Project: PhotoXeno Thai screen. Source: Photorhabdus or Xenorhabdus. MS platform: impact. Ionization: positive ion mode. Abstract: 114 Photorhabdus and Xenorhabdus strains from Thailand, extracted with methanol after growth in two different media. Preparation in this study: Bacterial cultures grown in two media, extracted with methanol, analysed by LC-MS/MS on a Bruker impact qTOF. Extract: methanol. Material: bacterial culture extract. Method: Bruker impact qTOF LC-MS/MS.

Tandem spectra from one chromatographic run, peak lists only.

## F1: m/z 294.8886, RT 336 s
m/z;Abund
95.083;6
109.101;4
116.070;100
126.090;4
129.102;17
156.102;24
178.085;5
257.198;7
289.217;5
294.891;16

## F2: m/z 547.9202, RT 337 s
m/z;Abund
116.070;6
129.101;7
213.123;3
247.154;1
257.197;4
298.274;2
365.953;2
369.952;2
385.292;5
385.794;1
386.295;1
390.213;2
433.254;3
441.836;1
442.333;1
483.873;1
538.915;2
539.416;2
539.916;1
540.915;3
541.418;2
547.924;100

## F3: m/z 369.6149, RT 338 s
m/z;Abund
95.084;22
97.100;8
109.100;14
123.116;6
129.102;100
130.105;10
142.086;5
257.197;31
289.217;11
292.263;6
294.892;34
295.226;22
310.273;15
354.272;6
357.938;16
358.273;10
359.949;31
360.283;18
363.947;75
364.280;33
365.952;98
366.286;69

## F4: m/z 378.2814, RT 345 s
m/z;Abund
114.090;29
116.070;18
120.080;19
142.086;37
150.129;16
185.165;15
196.133;32
202.191;44
213.160;25
220.168;99
227.175;6
233.164;11
255.170;7
276.710;98
277.211;34
277.713;7
326.244;100
327.247;18
333.252;56
333.753;21
334.256;6
340.260;7

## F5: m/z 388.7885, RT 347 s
m/z;Abund
95.059;4
112.086;35
114.090;50
142.085;100
143.089;7
150.129;4
185.165;17
196.133;20
213.160;28
220.167;33
225.171;27
227.175;16
255.170;18
276.709;39
277.211;13
282.715;4
326.243;67
327.247;12
333.252;27
333.753;10
340.259;19
388.791;5

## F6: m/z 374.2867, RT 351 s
m/z;Abund
95.084;2
97.100;1
109.100;1
123.116;1
129.101;16
209.128;1
213.124;2
257.197;5
276.710;2
289.217;1
294.892;4
295.226;2
324.290;2
326.208;4
333.251;2
354.270;2
360.274;2
362.945;1
368.286;13
368.952;4
370.289;2
374.290;100

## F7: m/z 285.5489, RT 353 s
m/z;Abund
95.084;16
101.106;6
105.068;4
109.101;9
128.106;58
129.102;100
130.086;8
130.105;10
132.101;23
147.113;6
156.101;18
221.092;5
222.160;4
240.170;6
257.197;23
258.199;9
266.202;15
275.208;9
279.883;4

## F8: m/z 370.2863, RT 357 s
m/z;Abund
95.084;1
97.100;2
101.106;1
109.100;1
115.086;1
129.101;15
257.197;4
289.217;2
290.221;1
294.892;6
295.226;3
312.289;2
358.945;3
359.279;1
363.947;3
364.286;24
364.953;6
365.287;2
368.282;1
370.290;100

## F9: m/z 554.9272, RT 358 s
m/z;Abund
116.070;1
129.102;7
130.104;1
213.122;1
257.197;4
258.200;1
312.289;2
370.290;1
385.292;5
385.793;2
386.295;1
441.835;1
442.337;1
490.883;1
513.388;1
544.918;1
545.416;1
545.926;2
546.424;2
546.921;1
547.420;1
554.930;100

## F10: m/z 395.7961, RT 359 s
m/z;Abund
100.111;13
112.086;13
114.090;58
128.106;7
142.085;100
143.089;7
156.101;10
185.165;30
196.133;7
210.149;6
213.160;39
225.171;10
227.176;17
244.213;9
255.170;17
283.717;14
292.236;8
326.243;69
327.247;12
340.260;22
357.297;15
370.290;10

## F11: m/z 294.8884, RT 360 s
m/z;Abund
95.085;19
107.084;7
109.100;7
119.085;7
129.101;100
130.106;11
144.101;12
156.112;6
195.150;6
200.163;13
222.180;7
240.171;13
249.090;6
257.197;16
258.201;9
259.198;7
266.202;6
275.205;6
285.195;7
286.876;6
289.215;8
294.892;62

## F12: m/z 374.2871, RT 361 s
m/z;Abund
95.084;2
97.100;2
123.116;1
129.101;16
130.105;1
257.198;5
289.216;2
294.892;5
295.226;3
324.290;2
354.271;1
360.274;2
364.287;5
364.954;4
365.286;2
368.286;10
368.951;4
369.285;1
370.291;22
370.959;15
371.293;3
374.290;100

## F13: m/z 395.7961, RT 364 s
m/z;Abund
100.111;17
112.086;34
114.090;46
142.086;100
143.089;9
185.165;19
196.133;15
210.149;6
213.160;25
220.168;31
227.175;23
239.186;23
255.170;12
276.710;34
277.211;14
283.718;7
326.243;60
327.247;11
340.259;51
340.761;11
341.263;7
354.275;9

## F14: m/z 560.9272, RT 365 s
m/z;Abund
116.069;4
129.101;13
133.059;2
171.151;2
199.143;3
213.125;3
242.139;4
257.195;4
259.165;5
312.228;43
313.231;7
324.291;2
385.292;4
419.829;2
425.312;11
426.315;3
428.833;26
429.335;15
429.838;3
547.925;6
548.425;4
560.931;100

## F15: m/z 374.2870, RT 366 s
m/z;Abund
95.084;2
97.100;2
129.102;12
147.113;2
171.149;4
199.144;2
257.198;5
260.196;2
289.215;1
294.892;5
295.226;2
324.289;3
335.747;7
336.249;2
354.271;1
360.273;3
368.286;9
368.952;4
369.284;1
370.288;7
370.958;4
374.290;100

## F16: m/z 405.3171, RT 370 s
m/z;Abund
100.111;76
112.086;17
114.090;38
128.106;28
142.086;65
156.101;41
158.081;40
185.165;27
213.160;29
225.171;11
227.175;19
232.133;40
244.213;10
250.144;100
251.148;15
269.187;9
290.725;14
326.244;43
340.259;34
347.266;14
354.275;12
405.321;14

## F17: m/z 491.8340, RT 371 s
m/z;Abund
116.070;100
129.102;20
130.064;21
156.080;14
159.092;41
185.129;30
213.125;13
214.097;83
215.102;19
275.208;16
285.123;16
328.145;16
345.171;89
346.172;34
351.203;49
356.141;23
373.165;96
374.168;48
379.199;29
434.835;51
435.334;20
491.840;58

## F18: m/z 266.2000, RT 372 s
m/z;Abund
95.084;30
101.107;8
105.069;6
107.085;6
109.100;22
129.101;100
130.086;12
130.103;11
147.112;16
181.096;17
193.132;8
195.148;7
205.135;5
220.087;9
222.160;8
247.147;6
248.093;5
249.178;6
255.188;6
257.198;25
258.182;9
260.861;18

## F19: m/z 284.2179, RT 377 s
m/z;Abund
95.084;15
97.100;5
101.106;8
107.084;4
109.100;5
129.101;100
130.105;6
220.089;5
222.161;6
240.171;5
257.197;35
275.208;4

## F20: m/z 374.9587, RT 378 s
m/z;Abund
95.084;1
97.100;1
101.106;1
115.086;1
129.101;13
257.197;4
263.139;1
289.217;2
294.892;6
295.226;3
326.305;1
354.944;1
355.277;1
363.283;3
363.952;1
368.286;2
368.958;17
369.291;14
369.959;2
372.958;4
373.291;3
374.962;100

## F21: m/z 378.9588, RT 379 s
m/z;Abund
95.084;3
129.102;25
257.197;8
263.139;3
294.892;9
295.226;6
363.284;4
368.959;15
369.292;18
369.957;4
372.959;12
373.291;10
374.962;66
375.296;68
375.965;10
376.222;4
376.297;3
376.780;9
377.280;5
378.962;100

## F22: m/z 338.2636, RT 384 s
m/z;Abund
95.084;4
101.105;5
129.101;39
130.086;9
147.112;9
195.150;5
257.197;10
260.196;5
275.209;7
312.733;4
320.916;4
321.247;5
321.736;22
322.238;8
326.922;18
327.254;4
330.250;12
331.920;8
332.263;11
332.926;41
333.261;14
338.267;100

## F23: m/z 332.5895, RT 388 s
m/z;Abund
95.085;19
101.106;15
109.100;10
111.091;6
123.116;7
129.101;100
130.085;21
130.103;8
139.086;12
147.113;13
150.127;7
185.162;8
191.116;7
195.148;9
205.134;11
212.177;9
222.160;7
240.170;9
243.180;10
257.196;24
268.165;8
275.207;12

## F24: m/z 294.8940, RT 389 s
m/z;Abund
95.084;15
101.106;10
109.100;6
123.116;5
129.101;100
130.086;15
130.104;8
147.112;17
240.171;6
257.197;31
258.189;5
266.203;22
266.704;6
268.227;5
270.206;6
274.877;9
275.208;27
276.210;12
280.881;17
281.215;9
288.892;5
294.897;12

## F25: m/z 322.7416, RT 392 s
m/z;Abund
100.075;16
114.090;15
129.102;20
142.086;4
185.165;100
186.168;6
213.160;83
214.162;8

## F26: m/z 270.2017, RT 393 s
m/z;Abund
95.085;7
101.106;10
105.069;6
107.084;6
109.100;7
115.086;5
119.084;5
121.100;6
129.102;100
130.086;11
130.105;9
147.114;14
191.116;5
197.128;5
243.182;10
257.198;20
258.182;6
259.195;10
260.193;5
265.870;4
266.201;10
266.702;5

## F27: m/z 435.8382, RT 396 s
m/z;Abund
101.106;2
129.101;19
130.085;4
130.104;2
147.113;5
222.160;1
240.171;1
257.197;8
266.202;1
275.207;6
294.278;1
312.290;5
313.293;1
322.744;3
323.247;1
385.292;3
403.303;4
417.831;2
426.836;16
427.337;8
427.838;3
435.842;100

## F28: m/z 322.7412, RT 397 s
m/z;Abund
95.085;8
97.099;5
101.106;6
107.085;5
120.080;12
123.116;5
129.101;100
130.085;8
132.081;5
134.977;5
147.113;7
162.973;7
178.087;10
185.163;12
193.134;5
195.148;4
207.112;5
213.159;12
240.169;5
257.197;17
275.208;12

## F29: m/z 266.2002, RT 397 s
m/z;Abund
95.084;23
96.089;5
101.106;10
107.085;6
109.100;19
121.099;8
129.101;100
130.084;12
135.116;5
147.112;19
193.132;6
195.149;8
220.089;6
225.157;5
240.172;5
243.186;8
251.118;11
252.181;6
257.197;28
260.863;7
261.195;6
266.203;18

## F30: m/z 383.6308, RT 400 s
m/z;Abund
95.084;18
109.101;18
116.070;19
129.102;100
214.988;12
257.196;46
289.215;13
294.891;41
295.229;23
308.977;15
340.259;14
354.270;12
358.944;16
359.278;13
364.947;15
368.267;12
369.951;18
376.780;35
377.281;18
377.962;70
378.293;35
378.963;12

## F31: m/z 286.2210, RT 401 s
m/z;Abund
95.084;12
97.099;5
101.105;10
109.100;7
115.085;4
128.015;6
129.101;98
130.085;9
130.104;7
144.044;100
145.047;10
146.026;14
147.112;15
243.181;15
257.197;17
258.184;6
259.195;11
266.204;4
275.207;20
276.209;4
280.221;8

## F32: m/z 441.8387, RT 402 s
m/z;Abund
114.090;53
129.101;12
142.086;79
185.165;4
213.160;100
326.244;28
432.835;8
441.842;49

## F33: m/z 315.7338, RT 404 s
m/z;Abund
99.006;11
118.069;10
120.080;15
126.089;17
129.101;100
130.085;15
133.059;21
138.055;14
139.086;19
140.132;13
147.111;13
151.088;15
152.106;12
164.100;11
168.103;10
172.121;11
173.129;13
182.075;11
186.035;12
213.049;51
271.157;33
272.161;26

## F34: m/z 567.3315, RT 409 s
m/z;Abund
101.106;4
116.069;12
129.101;22
155.042;11
197.127;5
257.197;7
295.163;100
296.166;16
310.212;6
311.214;10
326.245;5
385.290;6
432.835;6

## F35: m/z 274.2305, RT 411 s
m/z;Abund
116.033;9
123.116;10
129.101;9
133.060;100
134.063;5
141.127;39
144.043;13
158.154;11
256.154;52
257.157;7

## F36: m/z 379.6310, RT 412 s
m/z;Abund
95.085;5
97.099;5
129.101;59
130.104;6
147.112;6
240.171;5
257.197;16
275.207;9
276.708;5
294.891;14
295.228;9
303.099;4
367.954;7
368.288;4
368.788;11
369.289;10
369.776;4
373.962;29
374.293;14
376.780;12
377.279;6
377.794;100

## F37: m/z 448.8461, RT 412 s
m/z;Abund
129.102;21
130.085;4
130.105;2
142.086;2
147.113;5
159.092;4
213.159;3
257.197;8
266.203;3
275.207;5
291.149;2
308.176;2
322.744;3
326.243;4
338.305;6
339.309;2
385.292;3
403.302;3
439.845;18
440.346;9
440.845;3
448.849;100

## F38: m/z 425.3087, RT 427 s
m/z;Abund
114.090;20
129.102;28
142.087;15
144.044;6
147.112;4
171.149;74
172.152;9
196.133;98
197.135;11
199.144;35
200.147;7
213.160;13
227.176;9
312.228;100
313.231;14
326.242;6
425.312;28

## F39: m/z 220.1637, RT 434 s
m/z;Abund
101.922;9
105.069;100
106.071;14
107.047;11
114.091;44
116.093;9
120.078;10
122.097;33
134.955;22
141.115;9
150.129;29
154.121;20
155.125;9
171.101;9
179.088;9
182.114;11
185.166;17
190.996;9
191.085;28
192.093;43
193.175;9
213.159;15

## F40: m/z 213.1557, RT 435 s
m/z;Abund
98.059;21
115.054;21
126.075;4
138.127;8
139.053;5
140.050;17
142.064;8
154.073;16
166.066;10
167.060;29
168.067;12
169.076;100
170.079;10
192.068;9
193.077;52
194.079;19
211.087;53

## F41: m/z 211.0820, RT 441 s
m/z;Abund
98.058;56
110.018;4
111.077;4
114.089;18
115.054;29
137.070;4
138.126;23
140.050;19
140.144;4
142.063;6
153.064;10
154.074;20
155.152;6
167.061;32
168.068;12
169.076;100
170.081;11
183.148;6
185.071;11
192.069;13
193.074;59
194.079;15

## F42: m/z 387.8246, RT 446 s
m/z;Abund
116.070;20
129.102;8
130.065;100
131.067;10
132.080;9
132.101;19
144.065;15
159.092;84
160.095;6
170.060;6
170.096;5
173.128;11
183.091;8
184.113;5
187.086;11
253.097;23
254.101;5
260.139;5
270.124;15
288.135;4
312.134;8
369.191;5

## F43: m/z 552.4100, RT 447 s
m/z;Abund
129.101;100
130.063;28
142.088;22
156.100;17
159.090;52
253.105;18
257.195;20
294.127;20
296.123;19
312.134;20
326.246;31
385.302;20
413.183;43
431.193;23
432.836;26
440.346;19
442.852;26
443.349;34
443.853;20
473.302;19
512.249;35
512.283;17

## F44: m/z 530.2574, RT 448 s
m/z;Abund
129.101;19
130.065;100
131.069;6
132.100;5
144.066;9
159.092;74
160.095;12
225.101;8
253.100;12
270.120;18
284.123;14
294.124;13
296.124;22
297.128;7
312.133;16
313.140;10
314.133;7
369.781;6
413.181;39
414.188;7
431.195;11
512.252;9

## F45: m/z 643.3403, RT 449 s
m/z;Abund
129.101;9
130.064;9
142.084;10
159.091;10
171.149;23
196.133;5
199.144;27
213.160;15
296.124;5
298.213;14
312.137;8
312.228;100
313.232;22
326.243;12
411.296;24
413.180;16
414.187;6
431.192;7
512.252;10
524.382;16
574.947;8
575.450;7

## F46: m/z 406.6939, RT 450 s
m/z;Abund
129.101;2
130.065;8
158.080;2
250.143;2
271.108;2
284.117;5
305.138;3
314.145;2
327.152;8
327.655;3
328.143;2
341.149;4
350.155;29
350.656;10
375.680;3
376.184;2
384.684;9
385.186;3
397.691;8
398.192;3
398.694;3
406.697;100

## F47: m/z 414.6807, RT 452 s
m/z;Abund
128.070;50
129.101;27
130.065;88
132.101;50
149.022;29
157.076;22
175.086;23
196.131;39
213.161;45
220.166;35
269.702;22
274.154;25
276.709;68
298.213;25
313.125;32
326.244;100
335.139;42
340.261;21
370.660;29
407.841;25
412.788;23
414.684;59

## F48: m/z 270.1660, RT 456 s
m/z;Abund
95.084;41
105.068;100
106.007;16
107.008;20
109.042;16
111.091;20
114.090;28
121.064;36
123.003;22
129.069;30
129.101;39
143.070;18
143.117;16
144.053;16
151.086;22
168.079;18
172.021;15
185.166;36
191.117;18
197.130;17
214.160;16
223.086;21

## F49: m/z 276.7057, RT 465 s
m/z;Abund
101.105;7
105.068;8
114.091;13
123.116;5
129.102;23
144.085;4
150.129;17
166.995;5
185.164;10
191.085;5
192.094;27
196.134;10
197.127;25
202.077;6
203.086;19
204.094;7
205.101;22
213.158;4
220.088;100
235.115;14
257.196;6
274.190;6

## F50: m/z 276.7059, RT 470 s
m/z;Abund
109.101;4
114.090;50
115.094;5
129.102;11
131.116;4
142.086;14
150.129;100
154.122;6
182.116;11
185.165;67
186.170;9
192.094;10
196.133;32
197.129;11
203.086;9
204.095;5
205.101;10
213.160;47
220.088;54
220.168;11
235.111;9
257.197;8

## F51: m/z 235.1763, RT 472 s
m/z;Abund
97.008;10
99.986;12
104.993;23
105.069;100
106.074;13
107.084;14
112.041;12
117.055;16
120.078;9
121.908;10
123.999;15
127.127;9
129.097;10
130.085;22
130.105;15
137.024;16
149.062;15
149.902;10
151.087;12
151.999;13
207.124;10
220.089;13

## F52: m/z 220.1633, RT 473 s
m/z;Abund
100.075;15
101.061;13
101.105;12
105.069;100
110.975;9
114.090;32
116.105;23
122.096;27
133.100;10
134.957;16
135.961;10
136.936;11
149.080;10
150.129;18
157.075;10
178.946;12
182.115;13
185.163;32
191.086;51
192.094;48
204.089;13
217.106;11

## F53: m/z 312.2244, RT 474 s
m/z;Abund
95.084;52
97.063;29
101.060;25
105.033;33
130.085;100
130.106;42
131.090;27
136.972;93
144.042;39
147.114;28
148.115;39
150.953;42
153.034;24
156.979;25
166.996;24
186.170;36
193.105;30
208.088;26
236.079;35
258.180;71
275.208;40
276.210;41

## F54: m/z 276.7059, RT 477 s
m/z;Abund
100.075;6
114.090;72
129.100;6
142.086;15
150.129;100
164.129;8
166.996;6
182.117;13
185.165;70
186.167;7
192.093;28
196.133;48
197.129;15
203.087;8
204.092;6
205.102;21
213.159;58
214.163;10
220.088;85
220.166;12
235.111;10
275.205;11

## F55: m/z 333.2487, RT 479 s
m/z;Abund
105.069;11
114.090;12
122.096;7
142.086;6
150.129;31
185.165;21
196.133;34
213.160;33
220.168;79
235.180;31
276.710;20
277.211;5
326.244;100
327.247;17

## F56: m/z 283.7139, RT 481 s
m/z;Abund
192.093;5
220.088;17
228.232;100

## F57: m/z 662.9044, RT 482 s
m/z;Abund
143.115;13
187.107;16
199.144;15
225.122;31
243.133;18
298.177;14
312.228;100
313.233;18
314.208;26
329.183;67
330.190;14
342.202;86
343.206;14
425.312;59
426.316;25
442.265;22
455.286;49
538.393;26
539.393;14
555.348;19
568.374;21
656.397;13

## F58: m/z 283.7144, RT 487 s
m/z;Abund
95.085;8
100.111;39
101.112;8
105.033;5
105.043;5
105.068;5
129.102;8
142.043;5
178.075;5
191.085;53
192.093;77
193.097;15
202.078;14
203.086;21
204.092;11
205.101;11
219.078;9
220.089;100
221.093;18
228.233;30
231.081;4
235.111;9

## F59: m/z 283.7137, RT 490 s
m/z;Abund
100.111;65
114.091;20
129.102;11
142.040;7
157.137;36
185.165;14
191.086;8
192.094;35
193.096;8
196.132;11
199.180;8
202.078;5
203.086;14
204.091;7
205.101;21
206.102;5
213.161;12
220.089;100
221.092;23
227.175;19
231.079;5
235.112;16

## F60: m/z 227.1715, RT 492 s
m/z;Abund
99.943;16
100.110;19
102.927;22
103.975;16
114.094;17
118.043;15
120.051;16
124.004;18
124.965;37
133.952;18
136.950;15
142.043;19
145.928;14
149.020;14
153.100;23
154.157;40
157.135;21
165.055;29
181.098;100
184.113;15
192.094;21
225.103;18

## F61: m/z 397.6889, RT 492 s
m/z;Abund
100.110;31
114.089;20
144.067;14
185.167;20
199.182;20
213.160;13
220.091;17
257.196;12
276.708;25
277.697;20
284.116;20
318.149;15
319.142;20
326.243;45
337.229;13
340.260;53
341.149;57
355.253;37
355.757;15
356.737;16
363.237;45
397.690;100

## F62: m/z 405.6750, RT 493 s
m/z;Abund
100.112;34
114.090;100
116.969;26
129.103;30
130.063;52
134.977;24
142.086;42
143.036;24
144.080;21
158.080;23
171.147;31
185.164;23
196.133;82
213.161;64
220.164;21
227.172;22
232.132;33
250.145;25
312.226;22
320.693;26
326.243;26
340.259;27

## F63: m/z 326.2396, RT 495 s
m/z;Abund
100.075;51
109.100;12
114.091;46
116.966;16
129.105;9
130.064;23
132.088;10
134.982;13
142.084;8
143.117;8
150.130;11
151.009;10
151.950;13
152.947;40
168.918;15
170.957;16
185.166;100
186.169;13
196.131;10
204.007;10
213.160;68
312.227;9
